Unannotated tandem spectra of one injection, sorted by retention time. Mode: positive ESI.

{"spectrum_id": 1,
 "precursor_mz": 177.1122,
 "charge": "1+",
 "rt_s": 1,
 "mz_array": [61.0293,89.0603,149.0235,167.0553,169.0350,149.0448,107.0527],
 "intensity_array": [100,57,28,12,3,3,2]}

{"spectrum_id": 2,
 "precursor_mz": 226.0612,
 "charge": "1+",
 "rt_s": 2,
 "mz_array": [226.0624,66.0667,212.0092,210.0331,116.8976,211.0098,67.0917],
 "intensity_array": [100,46,12,8,5,5,5]}

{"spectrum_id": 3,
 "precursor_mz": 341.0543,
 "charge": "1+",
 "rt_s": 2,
 "mz_array": [91.0581,341.0535,73.0476,268.9780,285.0103,324.9882,299.0606,108.0804,53.9064,76.9236,140.0112],
 "intensity_array": [100,49,36,27,26,3,3,3,3,3,2]}

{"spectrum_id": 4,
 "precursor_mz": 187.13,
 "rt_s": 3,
 "mz_array": [88.0222,187.1265,83.0861,55.0551,130.0783,172.8669,107.0508,124.8769,69.0605],
 "intensity_array": [100,53,16,7,4,4,3,3,3]}

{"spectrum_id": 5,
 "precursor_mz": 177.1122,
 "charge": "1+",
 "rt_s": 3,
 "mz_array": [61.0293,89.0604,149.0235,167.0558,169.0354,121.0290,132.1493],
 "intensity_array": [100,53,44,14,7,2,2]}

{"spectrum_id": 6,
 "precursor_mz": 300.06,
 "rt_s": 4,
 "mz_array": [269.9970,300.0621,286.0290,91.0581,284.0517,73.0476,268.0000,93.0549,268.9976,228.0410,92.0575,75.0448,227.0401,285.0275,70.9734],
 "intensity_array": [100,100,64,47,41,31,14,14,13,12,11,9,9,8,7]}

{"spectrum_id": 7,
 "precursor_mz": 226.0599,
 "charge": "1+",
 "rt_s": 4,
 "mz_array": [226.0632,212.0096,60.0393,181.1028,210.0306],
 "intensity_array": [100,28,7,7,7]}

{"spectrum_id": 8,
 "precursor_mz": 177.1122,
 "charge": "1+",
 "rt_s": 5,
 "mz_array": [61.0293,89.0604,149.0236,167.0554,121.0288,169.0349,149.0443],
 "intensity_array": [100,52,35,13,4,3,2]}

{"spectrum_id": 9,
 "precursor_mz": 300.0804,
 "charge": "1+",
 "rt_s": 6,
 "mz_array": [269.9979,286.0290,91.0580,284.0515,73.0478,268.9971,228.0418,285.0316,93.0548,92.0576,226.0442,74.0472,275.2426],
 "intensity_array": [100,75,53,50,31,14,12,9,8,8,8,7,6]}

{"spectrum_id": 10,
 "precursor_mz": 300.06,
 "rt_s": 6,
 "mz_array": [269.9976,300.0609,286.0291,65.9629,91.0581,284.0513,73.0475,268.9969,93.0549,227.0388,228.0414,92.0573,74.0469,53.9389,236.7292,54.0566],
 "intensity_array": [100,78,63,55,53,50,29,24,15,12,12,9,8,7,6,6]}

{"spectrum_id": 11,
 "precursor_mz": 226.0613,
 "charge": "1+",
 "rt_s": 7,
 "mz_array": [226.0631,212.0103,210.0313,214.7786],
 "intensity_array": [100,30,6,6]}

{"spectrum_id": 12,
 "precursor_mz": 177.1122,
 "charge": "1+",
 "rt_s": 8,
 "mz_array": [61.0293,89.0604,149.0236,167.0557,65.9533,169.0356,121.0289],
 "intensity_array": [100,56,28,12,11,3,3]}

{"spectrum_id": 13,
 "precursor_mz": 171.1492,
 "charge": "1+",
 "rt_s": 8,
 "mz_array": [171.1494,89.0717,72.0452,83.0863,55.0552,69.0706,82.9458,97.1019,135.1165,107.8761],
 "intensity_array": [100,57,54,14,10,6,3,2,2,1]}

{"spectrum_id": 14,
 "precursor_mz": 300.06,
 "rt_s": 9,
 "mz_array": [269.9976,300.0607,286.0288,65.9612,284.0491,91.0580,73.0475,268.9970,92.0574,138.0937,93.0550,59.9664],
 "intensity_array": [100,90,75,50,47,38,31,16,9,8,7,7]}

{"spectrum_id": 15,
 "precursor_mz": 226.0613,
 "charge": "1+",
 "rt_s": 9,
 "mz_array": [226.0632,212.0085,51.9663,146.0767],
 "intensity_array": [100,13,6,5]}

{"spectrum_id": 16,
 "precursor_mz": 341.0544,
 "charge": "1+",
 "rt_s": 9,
 "mz_array": [91.0580,341.0542,73.0476,285.0104,268.9791,324.9876,269.0140,299.0634,79.0216,54.0510,178.9421,89.9050],
 "intensity_array": [100,40,36,30,20,5,4,3,3,2,2,2]}

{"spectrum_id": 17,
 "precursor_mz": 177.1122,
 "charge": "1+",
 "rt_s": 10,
 "mz_array": [61.0293,89.0604,149.0237,167.0555,65.9535,107.0530,169.0354,121.0291],
 "intensity_array": [100,50,41,13,12,3,3,2]}

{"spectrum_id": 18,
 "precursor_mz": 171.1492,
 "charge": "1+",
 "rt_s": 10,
 "mz_array": [171.1495,89.0717,72.0452,83.0863,55.0552,69.0706,97.1017,82.9455,107.0863,93.0582],
 "intensity_array": [100,66,65,20,14,8,2,2,2,1]}

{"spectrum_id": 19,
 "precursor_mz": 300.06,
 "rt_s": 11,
 "mz_array": [269.9970,300.0609,286.0299,284.0505,91.0581,65.9604,73.0474,65.9641,268.9974,228.0424,74.0471,92.0575,227.0415,93.0547,94.0583],
 "intensity_array": [100,88,67,49,45,36,27,19,13,13,10,10,9,7,7]}

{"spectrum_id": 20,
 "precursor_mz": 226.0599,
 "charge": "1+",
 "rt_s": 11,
 "mz_array": [226.0627,212.0091,210.0320,141.0854,65.0549],
 "intensity_array": [100,36,7,6,4]}

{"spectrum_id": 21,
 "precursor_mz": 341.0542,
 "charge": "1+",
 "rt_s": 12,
 "mz_array": [91.0580,341.0541,73.0475,285.0097,268.9796,61.0113,299.0624,269.0144,105.0738,215.1739,261.0361,324.9904],
 "intensity_array": [100,38,37,30,19,4,4,3,3,2,2,2]}

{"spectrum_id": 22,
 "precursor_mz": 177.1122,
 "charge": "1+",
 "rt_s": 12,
 "mz_array": [61.0293,89.0603,149.0235,167.0555,65.9578,169.0351,121.0286],
 "intensity_array": [100,46,35,11,10,5,2]}

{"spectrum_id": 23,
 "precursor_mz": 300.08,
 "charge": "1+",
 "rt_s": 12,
 "mz_array": [269.9969,286.0297,284.0515,91.0582,73.0476,268.9986,93.0549,228.0414,92.0572,227.0399,267.9986,74.0510,255.0720,252.0008,68.9569,74.0471,63.9872],
 "intensity_array": [100,56,38,32,23,12,12,10,8,8,7,6,6,6,5,5,5]}

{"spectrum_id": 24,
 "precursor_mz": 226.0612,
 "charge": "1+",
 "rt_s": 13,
 "mz_array": [226.0631,66.9509,202.9718,220.9069,212.0109,157.9731,84.0451,179.9560,121.1076],
 "intensity_array": [100,47,45,23,21,15,12,11,10]}

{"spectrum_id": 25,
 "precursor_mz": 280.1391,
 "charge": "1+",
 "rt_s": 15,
 "mz_array": [262.1287,244.1180,216.1233,72.0816,84.0815,118.0866,234.1334,130.0864,280.1394,97.0290,198.1127,87.0321,127.0389,112.0398,85.0289,114.0915,102.0921,69.0344,196.0970,55.0550,143.0577],
 "intensity_array": [100,31,30,20,13,12,9,8,8,6,5,5,4,4,4,4,4,4,3,3,3]}

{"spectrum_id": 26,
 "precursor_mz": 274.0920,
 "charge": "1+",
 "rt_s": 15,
 "mz_array": [130.0501,97.0290,238.0712,84.0451,256.0818,226.0711,274.0927,142.0501,192.0657,109.0289,164.0707,114.0554,154.0498,81.0342,127.0393,68.0504,256.1270,70.0659,126.0553,210.0761,69.0342,96.0448,180.0660,136.0760,147.0443],
 "intensity_array": [100,90,80,41,36,33,18,18,18,13,13,12,9,7,6,6,6,5,5,3,3,3,2,2,2]}

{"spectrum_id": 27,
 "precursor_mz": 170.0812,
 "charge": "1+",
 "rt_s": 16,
 "mz_array": [152.0708,134.0602,170.0814,124.0760,128.9509,146.9616,93.0579],
 "intensity_array": [100,45,33,3,3,2,2]}

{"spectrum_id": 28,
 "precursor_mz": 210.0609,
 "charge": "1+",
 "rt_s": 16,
 "mz_array": [129.0184,147.0289,157.0133,175.0239,139.0027,68.9979,111.0081,158.9765,193.0344,86.0608,144.0659,116.9668,192.1022,98.0609,180.1023,164.0574,87.0083,164.0706],
 "intensity_array": [100,81,56,29,22,12,9,9,8,5,5,5,4,2,2,2,2,2]}

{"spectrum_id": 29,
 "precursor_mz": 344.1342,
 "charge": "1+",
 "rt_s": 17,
 "mz_array": [326.1236,308.1130,280.1180,123.0443,148.0759,182.0813,165.0548,136.0758,344.1346,119.0492,107.0498,97.0289,238.9749,147.0443,127.0394,194.0812,69.0344,87.0323,121.0650,225.9671,298.1289,91.0548,95.0498,144.9589,144.0657,85.0292],
 "intensity_array": [100,27,21,16,15,14,14,14,11,11,11,6,6,5,5,5,4,4,4,4,4,3,3,3,3,3]}

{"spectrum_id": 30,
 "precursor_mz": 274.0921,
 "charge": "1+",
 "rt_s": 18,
 "mz_array": [130.0502,97.0290,238.0712,256.0819,84.0451,226.0712,274.0929,192.0658,142.0499,109.0289,114.0554,154.0502,164.0708,70.0661,127.0390,81.0343,68.0503,256.1292,126.0555,210.0768],
 "intensity_array": [100,90,79,44,37,29,21,17,17,14,13,11,10,7,7,6,6,6,2,2]}

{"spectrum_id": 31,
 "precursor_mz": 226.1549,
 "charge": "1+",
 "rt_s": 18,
 "mz_array": [209.1286,226.1551,125.0712,70.0659,84.0815,154.0737,181.1337,130.0501,97.0290,153.0660,98.0608],
 "intensity_array": [100,98,31,24,15,7,5,3,3,2,2]}

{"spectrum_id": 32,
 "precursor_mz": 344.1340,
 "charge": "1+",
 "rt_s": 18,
 "mz_array": [326.1236,308.1132,280.1183,123.0444,182.0813,148.0756,344.1345,136.0757,165.0552,119.0496,107.0495,97.0288,194.0816,127.0393,121.0653,87.0321,95.0497,147.0444,91.0548,69.0344,112.0397,85.0291,146.0604,144.0658],
 "intensity_array": [100,26,18,16,15,13,13,13,11,9,7,7,5,5,5,5,4,4,4,4,4,2,2,2]}

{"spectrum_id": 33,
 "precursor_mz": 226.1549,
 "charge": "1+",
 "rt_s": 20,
 "mz_array": [209.1285,226.1550,125.0711,70.0659,84.0814,154.0737,181.1336,153.0659,112.0760],
 "intensity_array": [100,97,34,24,15,7,4,2,2]}

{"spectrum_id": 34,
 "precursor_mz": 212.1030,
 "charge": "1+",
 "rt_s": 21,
 "mz_array": [195.0765,125.0712,212.1030,153.0658,70.0658,166.0978,108.0448,126.0557],
 "intensity_array": [100,50,18,8,7,4,3,2]}

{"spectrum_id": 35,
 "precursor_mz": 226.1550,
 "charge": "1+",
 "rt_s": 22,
 "mz_array": [209.1286,226.1551,125.0712,70.0659,84.0815,154.0738,181.1336,65.8910,112.0762],
 "intensity_array": [100,92,31,23,15,8,5,2,2]}

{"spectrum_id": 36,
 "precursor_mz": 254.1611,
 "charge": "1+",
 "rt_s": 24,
 "mz_array": [254.1613,195.1130,167.1180,70.0659,125.0712,98.0606,194.1290,237.1349,122.0965,97.0764],
 "intensity_array": [100,59,15,12,11,10,9,4,2,1]}

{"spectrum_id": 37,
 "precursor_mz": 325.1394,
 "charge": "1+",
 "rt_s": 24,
 "mz_array": [84.0815,325.1399,307.1290,196.0606,179.0340,56.0504,85.0290,262.1074,308.1116],
 "intensity_array": [100,48,31,16,4,4,4,4,3]}

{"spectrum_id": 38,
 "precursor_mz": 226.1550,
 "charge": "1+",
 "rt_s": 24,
 "mz_array": [209.1285,226.1550,125.0711,70.0659,84.0814,154.0736,181.1336,65.8912,208.0969],
 "intensity_array": [100,99,33,24,14,8,4,3,2]}

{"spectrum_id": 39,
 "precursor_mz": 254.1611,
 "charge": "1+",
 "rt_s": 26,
 "mz_array": [254.1613,195.1130,167.1181,125.0712,70.0659,98.0606,194.1289,237.1351,122.0965],
 "intensity_array": [100,64,15,12,11,10,7,4,1]}

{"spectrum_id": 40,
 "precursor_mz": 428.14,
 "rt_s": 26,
 "mz_array": [296.0992,152.0569,428.1414,188.0570,278.0880,97.0291,218.0673,153.0408,178.0726,135.0305],
 "intensity_array": [100,43,19,7,6,4,3,3,2,2]}

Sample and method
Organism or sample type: Epicoccum nigrum
Mass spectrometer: Q Exactive Plus
Preparation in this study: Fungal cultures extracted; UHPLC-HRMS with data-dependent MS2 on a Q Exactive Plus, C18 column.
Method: UHPLC-HRMS ddMS2 C18 Q Exactive Plus
Dataset: environmental fungi dataset 01
